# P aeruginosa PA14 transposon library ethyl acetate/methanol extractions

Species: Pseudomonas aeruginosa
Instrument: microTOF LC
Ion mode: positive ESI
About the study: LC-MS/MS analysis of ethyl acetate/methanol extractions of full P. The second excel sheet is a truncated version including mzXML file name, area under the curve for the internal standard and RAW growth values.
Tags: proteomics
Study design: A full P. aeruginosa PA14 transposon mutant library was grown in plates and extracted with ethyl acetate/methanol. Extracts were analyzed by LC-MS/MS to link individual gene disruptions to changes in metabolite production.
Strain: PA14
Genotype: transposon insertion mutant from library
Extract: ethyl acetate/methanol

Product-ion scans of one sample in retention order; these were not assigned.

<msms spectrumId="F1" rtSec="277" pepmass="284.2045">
<mz>146.061 147.067 159.068 160.076 162.057 172.078 174.058 175.063 183.067 184.075 185.082 186.057 188.071 198.091 199.096 200.077 212.107 240.136</mz>
<rel_int>30 11 31 10 14 21 11 35 22 66 27 100 22 70 14 10 18 12</rel_int>
</msms>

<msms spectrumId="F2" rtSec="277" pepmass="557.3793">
<mz>162.054 270.183 271.188 272.201 273.211 286.180 287.183 288.194 289.183 296.206</mz>
<rel_int>6 31 6 100 7 34 13 50 7 4</rel_int>
</msms>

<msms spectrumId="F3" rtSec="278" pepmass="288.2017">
<mz>146.059 147.067 158.061 159.069 160.071 162.054 172.076 174.058 175.064 176.069 184.078 186.070 188.071 189.076 198.093 270.188 286.183 288.198</mz>
<rel_int>3 3 1 16 2 5 4 1 23 4 1 2 6 2 1 1 10 100</rel_int>
</msms>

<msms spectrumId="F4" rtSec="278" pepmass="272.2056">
<mz>145.049 158.063 159.068 160.074 168.076 172.076 173.081 175.065 184.079 185.085 186.084 270.187 272.202</mz>
<rel_int>1 2 31 4 2 15 3 4 16 8 6 16 100</rel_int>
</msms>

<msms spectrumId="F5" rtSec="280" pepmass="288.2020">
<mz>146.061 147.069 158.061 159.069 160.072 162.057 172.077 173.082 175.064 176.069 186.089 187.093 188.072 214.123 228.139 270.186 286.183 288.199</mz>
<rel_int>2 2 3 23 3 6 7 1 13 2 8 1 4 1 1 1 6 100</rel_int>
</msms>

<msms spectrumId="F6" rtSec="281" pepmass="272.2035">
<mz>120.045 158.059 159.068 160.076 168.082 172.074 174.050 175.067 176.058 184.076 185.083 186.069 187.089 188.071 189.077 214.078 270.185 272.200</mz>
<rel_int>3 2 23 7 5 27 4 11 2 25 13 4 2 4 5 4 30 100</rel_int>
</msms>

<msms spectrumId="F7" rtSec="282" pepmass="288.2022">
<mz>144.046 146.060 147.067 158.060 159.069 160.073 162.055 172.076 173.080 175.064 176.069 186.087 188.074 200.105 214.122 270.187 286.183 288.198</mz>
<rel_int>1 2 2 3 24 3 8 8 2 12 2 10 3 1 1 1 6 100</rel_int>
</msms>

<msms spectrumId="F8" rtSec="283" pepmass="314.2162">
<mz>130.066 146.059 147.067 158.062 159.067 160.075 162.055 172.076 173.088 174.058 175.064 176.069 183.071 184.073 188.072 216.100 296.200 314.213</mz>
<rel_int>6 6 6 15 46 11 18 32 6 8 20 8 6 18 17 8 7 100</rel_int>
</msms>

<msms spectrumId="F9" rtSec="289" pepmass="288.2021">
<mz>146.061 147.068 174.057 175.064 176.069 186.056 187.060 188.072 189.080 202.090 286.184 288.199</mz>
<rel_int>3 4 1 26 4 8 1 9 2 2 7 100</rel_int>
</msms>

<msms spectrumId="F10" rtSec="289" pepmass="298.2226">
<mz>158.058 159.069 160.074 172.076 173.082 174.082 184.076 185.085 186.088 198.090 199.102 296.201 298.218</mz>
<rel_int>2 29 5 32 10 2 3 2 2 3 2 3 100</rel_int>
</msms>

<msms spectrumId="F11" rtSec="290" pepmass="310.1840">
<mz>95.091 130.057 158.062 159.067 160.077 162.057 172.082 183.069 184.076 185.083 188.075 196.076 197.092 198.077 200.074 210.091 214.118 224.109</mz>
<rel_int>13 14 21 39 21 19 35 22 100 44 12 51 22 12 11 19 12 23</rel_int>
</msms>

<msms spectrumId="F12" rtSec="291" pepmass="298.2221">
<mz>158.057 159.069 160.076 172.076 173.083 174.060 183.069 184.078 185.084 186.091 198.091 199.097 200.100 225.120 296.205</mz>
<rel_int>8 85 10 100 35 5 7 17 8 11 8 7 4 5 25</rel_int>
</msms>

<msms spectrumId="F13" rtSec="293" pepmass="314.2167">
<mz>145.055 146.062 158.061 159.068 160.070 162.054 172.077 174.054 175.063 176.069 183.067 184.076 185.080 186.086 188.070 198.093 296.199 312.227</mz>
<rel_int>14 15 39 100 19 22 91 28 93 34 15 31 14 17 55 24 22 36</rel_int>
</msms>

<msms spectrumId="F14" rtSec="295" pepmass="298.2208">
<mz>131.084 158.062 159.069 160.069 168.080 171.069 172.077 173.089 174.079 183.075 184.075 185.083 192.069 198.090 200.096 243.856 296.200 298.219</mz>
<rel_int>3 4 37 5 4 3 18 5 3 2 11 14 3 5 3 3 9 100</rel_int>
</msms>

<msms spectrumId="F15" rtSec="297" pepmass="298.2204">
<mz>146.062 158.062 159.069 160.069 168.083 172.077 173.079 176.065 184.077 185.085 186.092 188.075 194.097 198.097 202.089 210.094 296.198 298.216</mz>
<rel_int>3 2 21 3 3 17 3 2 40 25 14 2 2 5 2 4 7 100</rel_int>
</msms>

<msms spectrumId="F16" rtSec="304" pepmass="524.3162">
<mz>71.084 80.050 85.030 98.971 153.133 187.063 191.027 210.928 211.130 229.144 245.107 249.149 252.146 263.118 332.142 357.189 381.263 382.263</mz>
<rel_int>10 14 9 10 11 10 11 9 100 11 8 8 9 9 10 74 89 23</rel_int>
</msms>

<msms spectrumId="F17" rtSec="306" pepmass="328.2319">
<mz>155.063 159.068 172.075 175.086 176.065 181.060 186.091 188.081 198.089 199.092 202.089 258.184 270.180 285.273 300.202 325.235 326.246 328.228</mz>
<rel_int>10 18 36 9 9 9 11 10 16 11 14 11 15 9 8 8 100 28</rel_int>
</msms>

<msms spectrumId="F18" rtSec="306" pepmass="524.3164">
<mz>153.131 169.041 185.023 193.121 211.130 229.124 235.165 242.146 281.134 310.167 315.183 329.170 349.151 353.236 357.189 381.260 382.264 423.285</mz>
<rel_int>7 7 6 7 55 6 6 8 6 6 8 6 8 6 75 100 13 8</rel_int>
</msms>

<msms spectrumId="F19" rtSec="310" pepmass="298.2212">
<mz>159.069 160.074 168.082 172.076 173.083 184.077 185.084 186.089 198.091 298.218</mz>
<rel_int>17 3 4 11 3 33 23 9 3 100</rel_int>
</msms>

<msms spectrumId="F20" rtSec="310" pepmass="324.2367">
<mz>113.033 159.065 160.069 161.082 168.089 172.076 173.084 182.104 184.074 185.084 186.088 198.090 199.098 208.123 210.096 224.097 270.956 324.233</mz>
<rel_int>8 22 12 8 10 53 9 8 21 15 14 38 7 8 7 7 9 100</rel_int>
</msms>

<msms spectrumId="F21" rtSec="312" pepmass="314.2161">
<mz>132.044 145.055 146.061 159.068 162.054 172.072 175.065 176.069 184.074 185.080 186.088 188.071 189.078 198.090 210.096 245.112 298.222 312.210</mz>
<rel_int>16 19 16 94 40 29 93 17 73 20 82 100 27 51 16 20 16 16</rel_int>
</msms>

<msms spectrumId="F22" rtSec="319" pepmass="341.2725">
<mz>158.062 159.068 161.078 176.067 180.080 184.077 186.091 196.075 198.089 200.101 202.080 203.024 212.118 229.153 238.118 245.141 253.220 266.162</mz>
<rel_int>71 100 43 50 38 48 100 90 40 38 33 33 38 36 39 29 33 31</rel_int>
</msms>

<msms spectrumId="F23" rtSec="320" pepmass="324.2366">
<mz>159.068 160.077 168.082 172.077 173.082 183.070 184.073 185.082 186.089 198.090 199.096 200.101 214.130 224.109 225.119 240.137 256.181 324.233</mz>
<rel_int>23 6 4 37 6 8 22 19 9 39 4 7 3 3 3 3 3 100</rel_int>
</msms>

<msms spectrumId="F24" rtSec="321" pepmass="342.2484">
<mz>145.047 158.063 159.069 160.080 169.082 172.072 176.071 186.064 196.073 198.091 199.100 200.105 214.083 216.097 244.138 252.136 270.160 340.225</mz>
<rel_int>28 17 100 23 12 43 26 11 30 54 11 11 13 11 12 11 16 74</rel_int>
</msms>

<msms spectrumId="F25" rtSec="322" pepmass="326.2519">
<mz>159.069 160.072 172.076 173.084 174.084 184.077 185.081 186.091 190.034 192.034 196.083 198.093 199.094 200.104 214.122 227.123 324.233 326.249</mz>
<rel_int>11 6 39 12 3 8 4 8 2 2 2 16 3 3 4 2 43 100</rel_int>
</msms>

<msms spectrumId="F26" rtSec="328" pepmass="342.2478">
<mz>158.062 159.068 162.065 172.078 175.063 184.085 186.056 188.076 198.080 200.101 201.103 203.096 210.096 252.926 270.180 272.164 324.226 340.231</mz>
<rel_int>15 84 23 100 28 34 17 25 18 24 18 21 26 19 17 24 32 19</rel_int>
</msms>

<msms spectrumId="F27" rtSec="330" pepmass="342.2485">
<mz>120.051 159.068 160.073 169.082 172.075 173.083 175.068 176.070 186.082 187.101 188.072 198.095 200.104 214.125 255.128 256.211 324.235 342.245</mz>
<rel_int>7 25 21 6 23 14 14 6 6 7 6 11 14 8 7 8 8 100</rel_int>
</msms>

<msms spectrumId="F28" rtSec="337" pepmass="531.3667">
<mz>81.069 97.066 107.083 109.097 129.099 135.116 153.127 154.129 163.147 164.151 171.140 172.143 174.050 179.143 181.160 199.168 200.173 510.295</mz>
<rel_int>19 14 15 8 8 13 100 14 43 8 29 8 8 28 49 20 15 8</rel_int>
</msms>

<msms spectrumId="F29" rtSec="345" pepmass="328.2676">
<mz>100.020 146.018 159.074 160.072 172.075 184.076 185.083 186.095 190.033 192.024 218.098 231.088 245.102 255.121 273.139 309.159 325.128 326.247</mz>
<rel_int>10 5 7 7 20 45 25 7 12 9 8 10 6 7 6 6 5 100</rel_int>
</msms>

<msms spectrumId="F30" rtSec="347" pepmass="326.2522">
<mz>86.097 159.070 160.064 172.069 180.046 184.076 185.082 186.091 190.037 198.105 253.231 324.233</mz>
<rel_int>26 95 34 100 23 95 34 54 21 22 36 21</rel_int>
</msms>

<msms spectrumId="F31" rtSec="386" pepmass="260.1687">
<mz>146.063 147.069 148.065 161.049 162.060 175.063 176.068 186.061 187.058 188.075 189.071 190.086 216.107 258.150</mz>
<rel_int>14 8 8 8 7 100 14 13 9 28 10 7 7 12</rel_int>
</msms>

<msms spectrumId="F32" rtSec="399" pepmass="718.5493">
<mz>95.084 97.097 109.100 158.961 221.231 239.226 240.236 282.282 289.205 308.296 339.296 450.217 575.500 576.502 577.515 578.519 579.518 675.273</mz>
<rel_int>8 8 9 7 7 8 6 18 7 20 12 6 7 7 100 37 20 11</rel_int>
</msms>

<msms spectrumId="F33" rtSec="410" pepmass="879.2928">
<mz>116.051 172.115 173.117 174.108 286.031 288.031 288.187 471.102 472.106 473.105 474.097</mz>
<rel_int>7 31 4 6 8 4 6 100 35 52 6</rel_int>
</msms>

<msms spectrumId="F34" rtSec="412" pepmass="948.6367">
<mz>286.181 287.185 288.196 289.199</mz>
<rel_int>100 15 64 10</rel_int>
</msms>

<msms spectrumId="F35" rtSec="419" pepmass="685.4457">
<mz>167.050 329.260 497.248 574.118 594.175 608.400 675.096 675.924 685.438</mz>
<rel_int>1 1 1 1 1 1 1 1 100</rel_int>
</msms>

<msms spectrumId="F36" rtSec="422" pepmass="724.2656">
<mz>683.236 684.238 685.233 685.435 686.442</mz>
<rel_int>30 8 13 100 38</rel_int>
</msms>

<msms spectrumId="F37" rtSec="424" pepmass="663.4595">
<mz>251.045 307.101 327.083 383.140 384.142 439.204 440.197 495.266 496.270 497.271 551.329 552.333 553.328 607.391 608.400</mz>
<rel_int>5 6 19 52 6 56 15 100 37 11 88 28 6 35 20</rel_int>
</msms>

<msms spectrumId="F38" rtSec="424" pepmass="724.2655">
<mz>683.235 684.238 685.236 685.440 686.442</mz>
<rel_int>21 4 11 100 30</rel_int>
</msms>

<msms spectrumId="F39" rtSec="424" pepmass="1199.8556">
<mz>537.396 538.400 539.394 577.333 685.437 686.441</mz>
<rel_int>100 31 8 6 17 6</rel_int>
</msms>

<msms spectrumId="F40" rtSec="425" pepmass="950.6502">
<mz>286.182 287.184 288.198 289.201</mz>
<rel_int>100 22 79 12</rel_int>
</msms>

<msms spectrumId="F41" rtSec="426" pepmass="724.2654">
<mz>683.229 685.229 685.434 686.434</mz>
<rel_int>11 5 100 31</rel_int>
</msms>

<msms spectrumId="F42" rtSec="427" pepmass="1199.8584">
<mz>537.396 538.397 539.396 685.437 686.442</mz>
<rel_int>100 26 7 12 6</rel_int>
</msms>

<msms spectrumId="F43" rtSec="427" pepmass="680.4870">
<mz>181.082 289.198 327.074 383.139 439.205 440.217 495.269 496.264 497.256 551.323 552.346 607.387 608.383 643.294 663.453 664.452 677.433</mz>
<rel_int>8 9 15 23 47 14 57 8 5 65 12 100 11 11 10 15 6</rel_int>
</msms>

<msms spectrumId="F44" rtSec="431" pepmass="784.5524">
<mz>122.097 123.097 124.087 135.121 146.980 440.210 458.982 495.268 551.331 607.411 608.381 664.470</mz>
<rel_int>100 25 18 5 5 5 4 7 6 7 7 5</rel_int>
</msms>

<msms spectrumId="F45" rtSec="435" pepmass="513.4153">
<mz>168.015 172.122 277.194 286.039 305.160 368.347 513.417</mz>
<rel_int>9 8 7 8 7 26 100</rel_int>
</msms>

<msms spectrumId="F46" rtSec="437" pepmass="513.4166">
<mz>159.065 172.123 260.174 269.081 286.048 368.378 466.358 473.099 511.396</mz>
<rel_int>100 82 67 100 79 70 82 61 52</rel_int>
</msms>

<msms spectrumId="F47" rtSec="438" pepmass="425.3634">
<mz>224.038 225.127 331.292 351.237 355.142 357.175 369.408 394.253 407.298 408.285 423.322</mz>
<rel_int>8 7 7 13 10 9 9 10 14 9 100</rel_int>
</msms>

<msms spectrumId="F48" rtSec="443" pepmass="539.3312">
<mz>95.085 158.960 172.078 197.978 266.983 272.163 296.337 314.209 421.240 441.217 442.217 479.400 497.276 498.281 499.271 515.315 537.389 539.335</mz>
<rel_int>5 4 5 4 6 7 4 8 4 21 4 4 100 47 7 7 21 5</rel_int>
</msms>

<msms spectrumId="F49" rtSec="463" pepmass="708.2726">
<mz>223.052 299.024 315.052 318.040 333.057 383.085 417.104 435.121 635.178 651.209 653.202 667.234 668.239 669.228 670.227 685.236 686.268 708.265</mz>
<rel_int>4 7 5 4 10 9 5 5 5 13 5 100 26 50 10 12 5 6</rel_int>
</msms>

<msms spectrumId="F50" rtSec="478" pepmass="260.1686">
<mz>146.057 147.070 159.067 170.069 175.064 176.064 186.059 187.092 188.069 189.072 217.147 240.096 258.169</mz>
<rel_int>21 51 29 9 100 31 36 13 58 17 9 15 9</rel_int>
</msms>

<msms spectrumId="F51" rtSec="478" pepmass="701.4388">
<mz>94.062 182.189 226.950 244.149 293.218 413.259 445.346 499.364 564.427 569.314 615.474 663.466</mz>
<rel_int>26 56 100 21 24 27 26 23 24 25 20 24</rel_int>
</msms>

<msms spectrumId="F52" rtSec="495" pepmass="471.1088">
<mz>107.968 116.048 172.114 173.120 218.059 259.937 286.037 287.257 288.035 300.234 368.352 468.485 469.376 469.473</mz>
<rel_int>10 14 100 13 7 9 7 9 13 9 5 9 9 11</rel_int>
</msms>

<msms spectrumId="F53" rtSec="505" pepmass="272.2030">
<mz>91.045 146.061 158.069 159.070 172.078 175.067 184.076 185.079 186.084 187.060 198.093 207.074 270.187</mz>
<rel_int>30 25 13 64 19 15 36 19 44 10 18 18 100</rel_int>
</msms>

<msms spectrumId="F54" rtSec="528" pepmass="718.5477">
<mz>90.978 97.103 123.130 125.132 239.235 260.246 265.259 272.869 282.289 308.289 313.256 339.288 554.839 575.500 577.514 578.509 579.541</mz>
<rel_int>9 8 5 5 12 6 7 5 12 7 5 7 6 7 100 24 7</rel_int>
</msms>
